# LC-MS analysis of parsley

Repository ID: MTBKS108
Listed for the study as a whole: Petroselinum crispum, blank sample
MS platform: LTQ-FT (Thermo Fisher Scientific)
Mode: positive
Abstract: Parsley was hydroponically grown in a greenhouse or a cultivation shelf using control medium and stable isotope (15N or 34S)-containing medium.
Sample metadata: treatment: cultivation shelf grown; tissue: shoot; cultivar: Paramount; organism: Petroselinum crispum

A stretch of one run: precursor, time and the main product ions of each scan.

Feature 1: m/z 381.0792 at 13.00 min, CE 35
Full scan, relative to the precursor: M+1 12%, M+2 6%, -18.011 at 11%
> 218.9458 [100]
> 200.9784 [79]

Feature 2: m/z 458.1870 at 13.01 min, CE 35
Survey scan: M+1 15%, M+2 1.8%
> 133.9478 [100]
> 176.3168 [44]
> 430.4280 [37]
> 324.3629 [37]

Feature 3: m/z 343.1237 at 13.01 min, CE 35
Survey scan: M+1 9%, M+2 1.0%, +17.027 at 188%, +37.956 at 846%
> 325.9618 [100]
> 325.3184 [53]
> 324.3936 [33]
> 290.0623 [21]
> 297.3589 [8]
> 229.0949 [8]
> 179.7827 [6]
> 218.2073 [5]

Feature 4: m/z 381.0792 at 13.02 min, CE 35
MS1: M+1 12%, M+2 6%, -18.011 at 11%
> 219.0489 [100]
> 200.8893 [96]

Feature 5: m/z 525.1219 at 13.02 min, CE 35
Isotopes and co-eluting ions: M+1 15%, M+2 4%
> 363.0555 [100]

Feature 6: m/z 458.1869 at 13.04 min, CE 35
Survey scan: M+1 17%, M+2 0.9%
> 134.1206 [100]
> 422.1069 [66]
> 134.9692 [50]
> 441.1557 [46]
> 324.3481 [39]

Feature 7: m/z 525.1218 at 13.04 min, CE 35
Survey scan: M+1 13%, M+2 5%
> 363.0725 [100]

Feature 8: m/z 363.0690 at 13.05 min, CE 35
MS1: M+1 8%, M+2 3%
> 201.0294 [100]
> 281.9948 [33]
> 149.0673 [23]
> 327.7116 [17]
> 281.0746 [16]
> 247.0327 [12]

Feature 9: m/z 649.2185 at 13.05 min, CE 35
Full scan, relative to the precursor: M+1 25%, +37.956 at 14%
> 605.7328 [100]
> 425.5632 [99]
> 284.5115 [75]
> 325.0339 [45]

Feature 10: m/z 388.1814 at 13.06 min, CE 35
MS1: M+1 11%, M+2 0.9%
> 324.9564 [100]
> 289.1281 [47]
> 126.8621 [40]
> 259.0374 [36]
> 207.9693 [34]
> 226.0814 [33]
> 324.3546 [26]
> 307.0261 [25]
> 162.9671 [23]
> 369.3255 [19]
> 343.2652 [13]
> 144.9544 [12]

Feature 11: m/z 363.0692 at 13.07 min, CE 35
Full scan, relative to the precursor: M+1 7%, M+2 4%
> 200.9768 [100]
> 200.0535 [41]
> 272.2958 [34]
> 276.2615 [19]
> 303.0561 [13]
> 273.2205 [13]
> 192.0772 [12]
> 142.9662 [10]

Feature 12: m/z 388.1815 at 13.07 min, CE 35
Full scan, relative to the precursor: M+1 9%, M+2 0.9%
> 288.9992 [100]
> 325.2459 [60]
> 126.9504 [52]
> 208.1417 [42]
> 162.9113 [34]
> 307.1115 [21]
> 225.9861 [15]
> 268.2059 [15]
> 370.1130 [15]
> 177.1840 [12]
> 241.0770 [12]
> 317.0257 [11]
> 315.1494 [10]
> 259.1677 [10]
> 255.2083 [10]
> 352.2338 [9]
> 201.1384 [9]

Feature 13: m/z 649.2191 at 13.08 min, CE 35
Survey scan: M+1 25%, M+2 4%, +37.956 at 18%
> 324.4197 [100]
> 356.5959 [94]
> 341.6466 [76]
> 412.5306 [70]

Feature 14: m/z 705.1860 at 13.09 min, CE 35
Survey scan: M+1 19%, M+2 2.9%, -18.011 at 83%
> 543.2181 [100]
> 525.2291 [33]
> 381.1591 [12]
> 363.2062 [6]

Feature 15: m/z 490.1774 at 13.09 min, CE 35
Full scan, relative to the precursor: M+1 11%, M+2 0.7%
> 147.8909 [100]
> 309.9704 [7]
> 327.7854 [3]
> 324.9315 [3]

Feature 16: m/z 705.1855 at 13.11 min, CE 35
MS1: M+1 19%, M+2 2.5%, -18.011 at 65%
> 543.2154 [100]
> 525.2130 [32]
> 381.1891 [11]
> 363.1259 [6]

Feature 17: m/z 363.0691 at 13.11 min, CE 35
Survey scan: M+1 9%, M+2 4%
> 281.2514 [100]
> 201.2392 [94]
> 211.1785 [41]
> 310.1228 [32]
> 213.2477 [26]

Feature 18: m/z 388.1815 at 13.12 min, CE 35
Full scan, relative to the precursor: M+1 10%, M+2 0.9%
> 324.8428 [100]
> 288.9833 [55]
> 127.0144 [21]
> 144.9997 [21]
> 208.0370 [21]
> 162.9268 [18]
> 226.0930 [13]
> 259.0124 [11]
> 306.7533 [9]
> 276.7444 [7]
> 241.1913 [6]
> 189.0552 [5]
> 369.2310 [4]
> 370.2956 [4]
> 246.8759 [3]

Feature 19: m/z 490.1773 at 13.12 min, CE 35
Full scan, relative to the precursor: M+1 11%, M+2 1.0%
> 147.9838 [100]
> 328.0013 [5]
> 309.9639 [3]
> 327.2698 [3]
> 431.1959 [2]

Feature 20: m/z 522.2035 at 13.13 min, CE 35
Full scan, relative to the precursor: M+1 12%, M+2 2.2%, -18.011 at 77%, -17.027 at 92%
> 324.9279 [100]
> 342.7797 [83]
> 486.8991 [33]
> 298.7724 [25]
> 288.8272 [23]
> 268.7801 [16]
> 505.2148 [16]
> 341.2038 [5]

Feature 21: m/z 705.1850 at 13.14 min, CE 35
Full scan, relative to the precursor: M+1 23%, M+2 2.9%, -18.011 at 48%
> 543.2079 [100]
> 525.2597 [30]
> 381.1639 [11]
> 363.0974 [5]

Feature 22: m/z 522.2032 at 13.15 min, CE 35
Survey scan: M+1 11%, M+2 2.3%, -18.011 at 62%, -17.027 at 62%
> 270.2633 [100]
> 342.3060 [59]
> 325.0603 [40]
> 310.3596 [31]
> 296.3692 [29]
> 343.0364 [20]
> 287.1487 [17]
> 324.1364 [16]
> 255.2438 [12]

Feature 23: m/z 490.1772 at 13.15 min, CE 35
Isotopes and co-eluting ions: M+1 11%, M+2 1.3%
> 148.0017 [100]
> 472.1727 [7]
> 300.2302 [4]
> 473.1956 [4]
> 239.1127 [3]
> 268.1982 [3]

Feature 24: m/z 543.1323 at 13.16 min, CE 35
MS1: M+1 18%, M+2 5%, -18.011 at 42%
> 381.1337 [100]
> 363.1462 [24]
> 382.2260 [10]
> 364.0849 [3]

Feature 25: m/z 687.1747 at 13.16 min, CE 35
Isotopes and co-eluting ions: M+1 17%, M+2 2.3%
> 525.2065 [100]
> 363.1755 [11]

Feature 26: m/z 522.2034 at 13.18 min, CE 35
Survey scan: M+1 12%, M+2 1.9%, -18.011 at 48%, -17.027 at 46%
> 270.3387 [100]
> 296.3110 [36]
> 504.9184 [30]
> 376.2692 [20]
> 325.0357 [18]
> 295.3653 [16]
> 271.3200 [13]

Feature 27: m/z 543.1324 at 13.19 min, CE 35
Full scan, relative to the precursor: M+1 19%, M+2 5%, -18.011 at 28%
> 381.1404 [100]
> 363.1358 [24]
> 382.1130 [11]
> 364.2289 [3]

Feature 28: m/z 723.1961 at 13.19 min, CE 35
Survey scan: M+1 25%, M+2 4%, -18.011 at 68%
> 543.1152 [100]
> 381.7984 [100]
> 561.6336 [79]

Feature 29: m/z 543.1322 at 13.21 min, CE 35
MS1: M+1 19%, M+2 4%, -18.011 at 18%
> 381.1198 [100]
> 363.1412 [24]

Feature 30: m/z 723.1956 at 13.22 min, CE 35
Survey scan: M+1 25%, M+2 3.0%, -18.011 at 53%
> 561.2750 [100]
> 308.1731 [42]
> 539.9867 [42]
> 409.7181 [42]

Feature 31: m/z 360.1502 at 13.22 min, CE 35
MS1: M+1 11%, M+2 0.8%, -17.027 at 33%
> 324.8165 [100]
> 342.9671 [65]
> 342.2982 [16]
> 306.7254 [14]
> 288.9826 [10]
> 198.0902 [8]
> 276.1552 [3]
> 162.9600 [2]
> 307.3686 [2]
> 276.8038 [2]
> 180.1049 [2]
> 258.9986 [2]

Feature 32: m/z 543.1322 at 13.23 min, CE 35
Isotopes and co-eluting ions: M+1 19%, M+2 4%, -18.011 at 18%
> 381.1321 [100]
> 363.1470 [26]
> 382.2226 [11]
> 364.1955 [3]

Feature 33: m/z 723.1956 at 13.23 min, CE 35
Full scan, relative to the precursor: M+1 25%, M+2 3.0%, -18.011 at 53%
> 309.3462 [100]
> 426.2261 [99]
> 313.0715 [63]
> 706.4021 [58]
> 441.1234 [57]
> 561.0561 [52]
> 550.0233 [51]
> 543.1321 [45]

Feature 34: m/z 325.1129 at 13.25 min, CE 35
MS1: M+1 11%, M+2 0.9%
> 288.8871 [100]
> 268.1656 [37]
> 162.8617 [37]
> 270.9863 [35]
> 144.9432 [20]
> 288.2718 [20]
> 258.9739 [14]
> 126.8951 [12]
> 253.0565 [11]
> 269.1973 [10]
> 307.0619 [9]
> 247.0623 [5]
> 258.2042 [3]
> 222.9922 [3]
> 96.9738 [2]
> 216.9735 [2]
> 108.9435 [2]

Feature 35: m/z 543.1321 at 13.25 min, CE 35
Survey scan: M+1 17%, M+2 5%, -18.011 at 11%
> 381.1334 [100]
> 363.1772 [24]

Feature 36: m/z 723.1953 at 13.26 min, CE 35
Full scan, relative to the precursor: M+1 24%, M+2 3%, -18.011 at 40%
> 704.1840 [100]

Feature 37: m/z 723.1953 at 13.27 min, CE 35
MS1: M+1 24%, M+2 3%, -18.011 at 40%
> 381.3015 [100]
> 531.1990 [87]
> 219.1661 [81]
> 561.3244 [66]
> 549.9947 [66]

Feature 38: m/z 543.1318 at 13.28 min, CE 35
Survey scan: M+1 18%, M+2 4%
> 381.1144 [100]
> 363.0961 [28]

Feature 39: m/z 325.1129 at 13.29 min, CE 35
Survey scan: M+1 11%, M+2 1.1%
> 288.8016 [100]
> 268.1555 [43]
> 271.0612 [29]
> 162.9040 [29]
> 144.9401 [16]
> 269.2501 [15]
> 258.9803 [12]
> 126.9982 [9]
> 252.9473 [7]
> 307.1488 [7]
> 246.9894 [3]
> 96.9886 [2]
> 216.9905 [2]
> 223.0312 [2]

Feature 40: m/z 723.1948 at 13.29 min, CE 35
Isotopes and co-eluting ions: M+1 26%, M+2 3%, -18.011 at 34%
> 560.5076 [100]
> 477.4435 [77]
> 633.2081 [34]
